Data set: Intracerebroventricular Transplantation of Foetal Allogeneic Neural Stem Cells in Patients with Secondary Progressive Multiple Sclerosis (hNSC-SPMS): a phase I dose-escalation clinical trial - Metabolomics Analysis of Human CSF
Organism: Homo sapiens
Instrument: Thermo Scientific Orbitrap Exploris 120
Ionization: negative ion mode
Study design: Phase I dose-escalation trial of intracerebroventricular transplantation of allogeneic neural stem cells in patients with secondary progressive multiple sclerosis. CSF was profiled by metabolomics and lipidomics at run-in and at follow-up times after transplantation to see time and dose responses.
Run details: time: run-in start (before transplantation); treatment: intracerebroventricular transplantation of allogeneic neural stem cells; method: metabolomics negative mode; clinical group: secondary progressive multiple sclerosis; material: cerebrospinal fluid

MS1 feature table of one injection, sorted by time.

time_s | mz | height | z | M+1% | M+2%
125 | 431.2275 | 1.3e5 | - | - | -
125 | 112.9225 | 1.2e5 | - | - | -
125 | 302.0053 | 1.2e5 | - | - | -
125 | 282.9951 | 1.1e5 | - | - | -
125 | 347.0939 | 1.1e5 | - | - | -
125 | 501.1106 | 1.1e5 | - | - | -
125 | 503.1625 | 9.7e4 | - | - | -
125 | 857.6747 | 8.6e4 | - | - | -
125 | 670.1209 | 8.0e4 | - | - | -
125 | 511.3588 | 7.6e4 | - | - | -
125 | 671.1179 | 6.6e4 | - | - | -
125 | 871.6261 | 6.5e4 | - | - | -
125 | 817.5789 | 6.3e4 | - | - | -
125 | 846.6227 | 3.4e5 | 1 | 52 | -
125 | 375.0787 | 3.3e5 | - | - | -
125 | 306.1967 | 3.0e5 | 1 | 35 | -
125 | 357.2283 | 2.5e5 | 1 | 21 | -
125 | 363.0603 | 2.3e5 | - | - | -
125 | 673.0974 | 2.0e5 | - | - | -
125 | 301.0231 | 1.8e5 | - | - | -
125 | 352.2017 | 1.6e5 | - | - | -
125 | 118.9269 | 1.5e5 | - | - | -
125 | 158.9106 | 1.4e5 | - | - | -
125 | 408.2687 | 1.4e5 | - | - | -
125 | 872.6938 | 1.2e5 | - | - | -
125 | 211.1272 | 1.2e5 | - | - | -
125 | 361.2780 | 1.1e5 | - | - | -
125 | 804.1972 | 1.1e5 | - | - | -
125 | 100.9050 | 7.7e4 | - | - | -
126 | 473.4030 | 3.0e5 | - | - | -
126 | 179.0714 | 2.4e5 | - | - | -
126 | 205.0870 | 1.7e5 | - | - | -
126 | 155.1078 | 1.5e5 | - | - | -
126 | 324.2181 | 1.5e5 | - | - | -
126 | 68.9958 | 1.3e5 | - | - | -
126 | 409.2621 | 1.0e5 | - | - | -
126 | 585.3278 | 1.0e5 | - | - | -
126 | 287.2228 | 8.6e4 | - | - | -
126 | 527.2531 | 8.3e4 | - | - | -
126 | 365.2647 | 1.1e6 | 1 | 20 | -
126 | 411.1697 | 4.6e5 | - | - | -
126 | 367.2153 | 4.5e5 | - | - | -
126 | 417.3405 | 4.5e5 | 1 | 27 | -
126 | 367.0294 | 4.4e5 | - | - | -
126 | 470.2611 | 4.4e5 | - | - | -
126 | 189.0921 | 4.3e5 | - | - | -
126 | 335.1173 | 4.2e5 | - | - | -
126 | 383.1748 | 4.0e5 | - | - | -
126 | 421.1483 | 3.8e5 | - | - | -
126 | 166.0510 | 3.6e5 | - | - | -
126 | 343.1709 | 2.8e5 | - | - | -
126 | 444.2451 | 2.4e5 | - | - | -
126 | 366.1633 | 2.3e5 | - | - | -
126 | 454.2744 | 2.2e5 | - | - | -
126 | 193.0870 | 2.1e5 | - | - | -
126 | 473.3851 | 1.8e5 | - | - | -
126 | 669.1205 | 1.8e5 | - | - | -
126 | 597.0988 | 1.7e5 | 1 | 44 | -
126 | 391.2890 | 1.5e5 | - | - | -
126 | 917.9816 | 1.4e5 | - | - | -
126 | 403.3248 | 1.4e5 | - | - | -
126 | 158.9391 | 1.2e5 | - | - | -
126 | 894.1562 | 1.1e5 | 1 | 77 | -
126 | 359.2624 | 9.9e4 | - | - | -
126 | 446.2411 | 9.1e4 | - | - | -
126 | 187.0975 | 9.1e4 | - | - | -
126 | 792.5757 | 8.3e4 | - | - | -
126 | 715.1259 | 7.0e4 | - | - | -
126 | 136.8632 | 6.7e5 | - | - | -
126 | 407.2654 | 6.3e5 | - | - | -
126 | 157.1234 | 6.2e5 | - | - | -
126 | 519.3907 | 6.1e5 | 1 | 34 | -
126 | 371.1382 | 4.4e5 | - | - | -
126 | 534.4095 | 3.7e5 | - | - | -
126 | 443.1959 | 3.1e5 | - | - | -
126 | 357.1227 | 3.0e5 | - | - | -
126 | 449.2946 | 2.6e5 | - | - | -
126 | 509.3621 | 2.2e5 | - | - | -
126 | 419.2833 | 1.6e5 | - | - | -
126 | 367.2225 | 1.2e5 | - | - | -
126 | 66.0098 | 1.1e5 | - | - | -
126 | 135.8948 | 1.0e5 | - | - | -
127 | 127.0013 | 8.3e5 | - | - | -
127 | 117.9287 | 6.0e5 | - | - | -
127 | 169.8336 | 5.1e5 | - | - | -
127 | 357.0137 | 1.2e6 | - | - | -
127 | 277.0333 | 1.1e6 | - | - | -
127 | 134.8661 | 1.0e6 | - | - | -
127 | 93.0193 | 9.9e5 | - | - | -
127 | 301.0058 | 1.4e6 | - | - | -
127 | 242.0383 | 1.3e6 | - | - | -
127 | 353.0315 | 1.2e6 | - | - | -
127 | 587.2206 | 7.4e5 | - | - | -
127 | 316.0571 | 6.2e5 | - | - | -
128 | 126.9647 | 7.2e5 | - | - | -
128 | 150.0092 | 5.8e5 | - | - | -
128 | 301.0777 | 1.4e6 | - | - | -
128 | 212.0752 | 1.1e6 | - | - | -
128 | 361.0632 | 9.0e5 | - | - | -
128 | 286.0645 | 8.2e5 | - | - | -
128 | 167.0201 | 6.9e5 | - | - | -
128 | 395.2441 | 1.0e6 | - | - | -
128 | 359.0475 | 8.2e5 | - | - | -
128 | 247.8429 | 3.7e5 | - | - | -
128 | 263.0596 | 1.1e6 | - | - | -
128 | 195.1390 | 4.6e5 | - | - | -
128 | 180.9568 | 4.1e5 | - | - | -
128 | 357.1227 | 2.7e5 | - | - | -
128 | 335.1173 | 2.2e5 | - | - | -
128 | 149.9447 | 2.1e5 | - | - | -
128 | 191.1077 | 1.9e5 | - | - | -
129 | 530.0497 | 6.8e5 | - | - | -
129 | 374.0441 | 4.6e5 | - | - | -
129 | 377.2988 | 2.8e5 | - | - | -
129 | 803.1964 | 2.4e5 | - | - | -
129 | 311.1172 | 2.2e5 | - | - | -
129 | 129.0557 | 1.6e5 | - | - | -
129 | 313.2384 | 1.5e5 | - | - | -
129 | 447.0641 | 1.4e6 | 1 | 38 | 28
129 | 357.0136 | 1.1e6 | - | - | -
129 | 443.1414 | 4.5e5 | - | - | -
129 | 203.1077 | 3.4e5 | - | - | -
129 | 358.0126 | 3.2e5 | - | - | -
129 | 156.9123 | 2.6e5 | - | - | -
129 | 120.0316 | 2.5e5 | - | - | -
129 | 403.3247 | 2.1e5 | - | - | -
129 | 433.0118 | 1.8e5 | - | - | -
129 | 359.0106 | 1.8e5 | - | - | -
129 | 445.2806 | 1.8e5 | - | - | -
129 | 102.9570 | 1.4e5 | - | - | -
129 | 459.1369 | 1.3e5 | - | - | -
129 | 821.6104 | 1.2e5 | - | - | -
129 | 171.1390 | 1.2e5 | - | - | -
129 | 136.9670 | 1.2e5 | - | - | -
129 | 371.2438 | 1.2e6 | - | - | -
129 | 169.1234 | 1.2e6 | - | - | -
129 | 417.3221 | 4.9e5 | - | - | -
129 | 371.1381 | 4.6e5 | - | - | -
129 | 411.0011 | 3.5e5 | - | - | -
129 | 313.2022 | 3.0e5 | - | - | -
129 | 282.9950 | 2.2e5 | - | - | -
129 | 412.9983 | 1.8e5 | - | - | -
129 | 359.2624 | 1.5e5 | - | - | -
129 | 226.8014 | 1.1e5 | - | - | -
129 | 347.0939 | 1.0e5 | - | - | -
129 | 301.0233 | 1.4e6 | - | - | -
129 | 673.0973 | 5.9e5 | 1 | 42 | -
129 | 421.0301 | 2.7e5 | - | - | -
129 | 357.2467 | 2.6e5 | - | - | -
129 | 744.1392 | 2.1e5 | - | - | -
129 | 519.1577 | 1.5e5 | - | - | -
129 | 405.2678 | 1.4e5 | - | - | -
130 | 467.2324 | 4.9e5 | - | - | -
130 | 830.5911 | 2.0e5 | - | - | -
130 | 276.0359 | 1.9e5 | - | - | -
130 | 687.1497 | 1.8e5 | - | - | -
130 | 437.2039 | 1.6e5 | - | - | -
130 | 535.4025 | 1.3e5 | - | - | -
130 | 277.0335 | 8.5e5 | - | - | -
130 | 672.1000 | 8.1e5 | - | - | -
130 | 461.1161 | 7.7e5 | 1 | 36 | 20
130 | 597.0985 | 6.3e5 | 1 | 51 | -
130 | 846.6222 | 5.6e5 | 1 | 43 | -
130 | 367.1609 | 4.2e5 | - | - | -
130 | 366.1678 | 3.8e5 | - | - | -
130 | 210.0303 | 3.7e5 | - | - | -
130 | 150.0092 | 1.9e5 | - | - | -
130 | 721.1284 | 1.9e5 | - | - | -
130 | 457.2102 | 1.8e5 | - | - | -
130 | 797.1265 | 1.5e5 | - | - | -
130 | 444.1419 | 1.4e5 | - | - | -
130 | 435.2782 | 1.4e5 | - | - | -
130 | 804.1981 | 1.1e5 | - | - | -
130 | 445.1997 | 9.9e5 | - | - | -
130 | 207.1390 | 6.3e5 | - | - | -
130 | 399.1870 | 4.4e5 | - | - | -
130 | 421.1556 | 4.2e5 | - | - | -
130 | 521.1371 | 3.0e5 | 1 | 43 | -
130 | 685.1513 | 2.3e5 | - | - | -
130 | 746.1185 | 2.0e5 | 1 | 73 | -
130 | 870.6785 | 1.6e5 | - | - | -
130 | 843.6598 | 1.4e5 | - | - | -
130 | 832.6067 | 1.4e5 | - | - | -
131 | 562.9972 | 6.0e5 | - | - | -
131 | 237.0442 | 2.3e5 | - | - | -
131 | 686.1519 | 1.8e5 | - | - | -
131 | 222.1249 | 1.6e5 | - | - | -
131 | 147.9588 | 1.3e5 | - | - | -
131 | 119.0350 | 1.2e5 | - | - | -
131 | 74.0248 | 8.1e4 | - | - | -
131 | 463.3282 | 9.5e5 | - | - | -
131 | 253.0753 | 7.5e5 | - | - | -
131 | 383.1747 | 5.9e5 | 1 | 17 | -
131 | 366.2176 | 5.9e5 | - | - | -
131 | 429.1801 | 5.1e5 | - | - | -
131 | 452.0723 | 1.1e6 | 1 | 31 | -
131 | 596.1020 | 1.0e6 | - | - | -
131 | 375.0597 | 9.0e5 | - | - | -
131 | 446.1704 | 8.2e5 | 1 | 21 | 14
131 | 456.2030 | 6.4e5 | - | - | -
131 | 239.1262 | 6.1e5 | - | - | -
131 | 168.0197 | 4.8e5 | - | - | -
131 | 167.8367 | 3.6e5 | - | - | -
131 | 587.3392 | 2.9e5 | - | - | -
131 | 168.0234 | 2.3e5 | - | - | -
131 | 150.9889 | 2.2e5 | - | - | -
131 | 393.0705 | 2.0e5 | - | - | -
131 | 527.2534 | 1.9e5 | - | - | -
131 | 404.2920 | 1.7e5 | - | - | -
131 | 412.1721 | 1.2e5 | - | - | -
131 | 821.6108 | 1.1e5 | - | - | -
131 | 449.0434 | 1.3e6 | 1 | 31 | 27
131 | 581.0497 | 1.2e6 | - | - | -
131 | 407.2655 | 1.1e6 | 1 | 21 | -
131 | 435.0820 | 1.1e6 | - | - | -
131 | 282.9942 | 5.8e5 | - | - | -
131 | 357.0681 | 4.4e5 | - | - | -
131 | 316.0572 | 2.6e5 | - | - | -
131 | 381.1953 | 2.3e5 | - | - | -
131 | 429.0473 | 1.7e5 | - | - | -
131 | 614.3581 | 1.6e5 | - | - | -
131 | 393.1044 | 1.5e5 | - | - | -
131 | 503.0693 | 1.3e5 | - | - | -
131 | 201.9575 | 1.2e5 | - | - | -
132 | 335.0033 | 9.7e5 | - | - | -
132 | 587.2207 | 5.0e5 | - | - | -
132 | 255.1966 | 4.1e5 | - | - | -
132 | 409.1361 | 3.5e5 | - | - | -
132 | 485.0199 | 3.1e5 | - | - | -
132 | 745.1180 | 3.1e5 | - | - | -
132 | 445.2806 | 3.0e5 | - | - | -
132 | 391.0912 | 2.8e5 | - | - | -
132 | 403.3247 | 2.8e5 | - | - | -
132 | 361.2780 | 2.4e5 | - | - | -
132 | 343.2674 | 2.3e5 | - | - | -
132 | 314.0825 | 2.2e5 | - | - | -
132 | 275.0544 | 2.0e5 | - | - | -
132 | 505.0517 | 2.0e5 | - | - | -
132 | 507.0309 | 1.8e5 | - | - | -
132 | 593.1224 | 1.8e5 | - | - | -
132 | 341.1967 | 1.8e5 | - | - | -
132 | 301.0409 | 1.4e5 | - | - | -
132 | 367.0472 | 1.4e5 | - | - | -
132 | 803.1962 | 1.3e5 | - | - | -
132 | 261.9846 | 1.0e5 | - | - | -
132 | 503.1625 | 9.7e4 | - | - | -
132 | 466.3099 | 8.8e4 | - | - | -
132 | 269.2487 | 8.6e4 | - | - | -
132 | 509.0644 | 1.4e6 | - | - | -
132 | 519.3908 | 1.0e6 | - | - | -
132 | 283.2643 | 7.8e5 | - | - | -
132 | 306.1967 | 7.4e5 | - | - | -
132 | 495.0486 | 4.5e5 | - | - | -
132 | 135.8948 | 3.7e5 | - | - | -
132 | 421.3090 | 3.5e5 | - | - | -
132 | 417.2682 | 3.3e5 | - | - | -
132 | 670.1750 | 2.9e5 | - | - | -
132 | 419.2834 | 2.4e5 | - | - | -
132 | 535.4025 | 2.3e5 | - | - | -
132 | 201.9061 | 1.7e5 | - | - | -
132 | 369.3010 | 1.7e5 | - | - | -
132 | 253.1444 | 1.5e5 | - | - | -
132 | 138.8601 | 1.3e5 | - | - | -
132 | 859.0916 | 1.0e5 | - | - | -
132 | 117.9287 | 8.7e5 | - | - | -
132 | 431.3377 | 4.6e5 | 1 | 32 | -
132 | 161.9136 | 2.8e5 | - | - | -
132 | 253.1808 | 2.5e5 | - | - | -
132 | 281.2485 | 2.2e5 | - | - | -
132 | 335.1348 | 2.0e5 | - | - | -
132 | 368.2188 | 1.7e5 | - | - | -
132 | 119.9470 | 1.7e5 | - | - | -
132 | 146.9660 | 1.4e5 | - | - | -
132 | 339.2359 | 1.4e5 | - | - | -
132 | 160.0377 | 1.3e5 | - | - | -
132 | 179.0563 | 1.3e5 | - | - | -
132 | 66.0098 | 1.2e5 | - | - | -
132 | 594.3758 | 1.1e5 | - | - | -
132 | 185.1184 | 6.3e4 | - | - | -
132 | 161.0458 | 8.4e5 | - | - | -
132 | 156.9123 | 2.7e5 | - | - | -
132 | 315.0215 | 2.5e5 | - | - | -
132 | 247.0438 | 1.4e5 | - | - | -
132 | 174.8871 | 1.2e5 | - | - | -
133 | 375.0788 | 9.3e5 | - | - | -
133 | 313.2385 | 8.7e5 | 1 | 22 | -
133 | 655.1592 | 3.2e5 | 1 | 44 | -
133 | 372.2940 | 1.7e5 | - | - | -
133 | 872.6933 | 1.5e5 | - | - | -
133 | 129.0557 | 1.2e5 | - | - | -
133 | 401.1406 | 1.2e5 | - | - | -
133 | 422.3124 | 8.2e4 | - | - | -
133 | 367.1674 | 7.5e4 | - | - | -
133 | 255.2330 | 1.3e6 | 1 | 20 | -
133 | 327.2178 | 1.1e6 | 1 | 17 | -
133 | 313.0965 | 1.0e6 | - | - | -
133 | 352.2068 | 6.4e5 | 1 | 20 | -
133 | 449.2945 | 5.5e5 | 1 | 30 | 37
133 | 669.1749 | 4.8e5 | - | - | -
133 | 367.2226 | 4.2e5 | - | - | -
133 | 353.1997 | 3.4e5 | - | - | -
133 | 805.1042 | 2.7e5 | - | - | -
133 | 671.1731 | 2.3e5 | - | - | -
133 | 339.2541 | 1.7e5 | - | - | -
133 | 611.4016 | 1.5e5 | - | - | -
133 | 343.2490 | 1.2e5 | - | - | -
133 | 137.8919 | 1.1e5 | - | - | -
133 | 237.1497 | 1.0e5 | - | - | -
133 | 182.9549 | 9.9e4 | - | - | -
133 | 659.0274 | 6.6e4 | - | - | -
133 | 403.2886 | 6.9e5 | - | - | -
133 | 311.0629 | 5.9e5 | - | - | -
133 | 520.3937 | 3.4e5 | - | - | -
133 | 241.2173 | 2.1e5 | - | - | -
133 | 507.1215 | 1.3e5 | - | - | -
133 | 536.4063 | 8.8e4 | - | - | -
134 | 431.0327 | 1.2e6 | - | - | -
134 | 449.0433 | 1.2e6 | - | - | -
134 | 283.1551 | 9.5e5 | - | - | -
134 | 391.0193 | 9.5e5 | - | - | -
134 | 517.0461 | 7.4e5 | - | - | -
134 | 241.1809 | 7.3e5 | - | - | -
134 | 519.0430 | 4.8e5 | - | - | -
134 | 385.2597 | 2.6e5 | - | - | -
134 | 544.0652 | 2.4e5 | - | - | -
134 | 279.1966 | 2.0e5 | - | - | -
134 | 822.1168 | 1.7e5 | - | - | -
134 | 94.9251 | 1.0e5 | - | - | -
134 | 481.3021 | 8.9e4 | - | - | -
134 | 731.0664 | 7.9e4 | - | - | -
134 | 311.2229 | 8.6e5 | - | - | -
134 | 411.1696 | 6.2e5 | - | - | -
134 | 463.0590 | 4.2e5 | - | - | -
134 | 329.2883 | 2.9e5 | - | - | -
134 | 701.5941 | 2.0e5 | 1 | 60 | -
134 | 307.2004 | 1.6e5 | - | - | -
134 | 806.1035 | 1.4e5 | - | - | -
134 | 142.0203 | 1.2e5 | - | - | -
134 | 613.5591 | 9.3e4 | - | - | -
134 | 214.8327 | 8.5e4 | - | - | -
134 | 225.0076 | 1.1e6 | - | - | -
134 | 417.3406 | 1.1e6 | 1 | 24 | -
134 | 405.2857 | 1.0e6 | - | - | -
134 | 240.0228 | 9.7e5 | - | - | -
134 | 225.1496 | 6.6e5 | - | - | -
134 | 428.8736 | 5.2e5 | - | - | -
134 | 804.1061 | 3.9e5 | - | - | -
134 | 473.3851 | 3.5e5 | - | - | -
134 | 299.2228 | 3.1e5 | - | - | -
134 | 392.3174 | 2.7e5 | - | - | -
134 | 593.3732 | 2.5e5 | - | - | -
134 | 381.2412 | 2.5e5 | - | - | -
134 | 445.0848 | 2.3e5 | - | - | -
134 | 331.0505 | 2.0e5 | - | - | -
134 | 348.2032 | 1.7e5 | - | - | -
134 | 226.0072 | 1.7e5 | - | - | -
134 | 433.0121 | 1.6e5 | - | - | -
134 | 387.2935 | 1.5e5 | - | - | -
134 | 645.1304 | 1.5e5 | - | - | -
134 | 519.1036 | 1.4e5 | - | - | -
134 | 526.2028 | 1.3e5 | - | - | -
134 | 115.0401 | 1.3e5 | - | - | -
134 | 515.2354 | 1.1e5 | - | - | -
134 | 157.0870 | 1.0e5 | - | - | -
134 | 271.2278 | 1.0e5 | - | - | -
134 | 512.3614 | 9.6e4 | - | - | -
134 | 134.0473 | 8.8e4 | - | - | -
134 | 746.1376 | 7.5e4 | - | - | -
134 | 136.8917 | 9.1e5 | - | - | -
134 | 893.1562 | 8.9e5 | 1 | 90 | 84
134 | 563.3805 | 8.4e5 | - | - | -
134 | 435.0819 | 6.2e5 | - | - | -
134 | 300.0299 | 6.2e5 | - | - | -
134 | 339.1788 | 5.8e5 | - | - | -
134 | 127.0401 | 3.0e5 | - | - | -
134 | 259.1191 | 2.4e5 | - | - | -
134 | 227.0046 | 1.7e5 | - | - | -
134 | 823.1154 | 1.5e5 | - | - | -
134 | 303.0201 | 1.5e5 | - | - | -
134 | 857.0933 | 1.2e5 | - | - | -
134 | 588.3411 | 1.0e5 | - | - | -
134 | 898.1514 | 9.2e4 | - | - | -
134 | 817.1575 | 9.1e4 | - | - | -
134 | 940.1624 | 8.9e4 | - | - | -
134 | 344.1748 | 8.2e4 | - | - | -
135 | 226.9869 | 8.6e5 | - | - | -
135 | 183.1390 | 6.3e5 | - | - | -
135 | 253.2172 | 3.1e5 | - | - | -
135 | 224.8035 | 2.0e5 | - | - | -
135 | 381.0294 | 1.1e5 | - | - | -
135 | 243.1966 | 7.2e5 | - | - | -
135 | 269.2121 | 3.2e5 | - | - | -
135 | 451.0229 | 2.9e5 | - | - | -
135 | 92.9280 | 1.8e5 | - | - | -
135 | 301.0410 | 1.3e6 | - | - | -
135 | 134.8661 | 1.2e6 | - | - | -
135 | 123.9021 | 1.1e6 | - | - | -
135 | 379.2161 | 9.3e5 | - | - | -
135 | 136.8632 | 5.7e5 | - | - | -
135 | 803.1058 | 5.0e5 | - | - | -
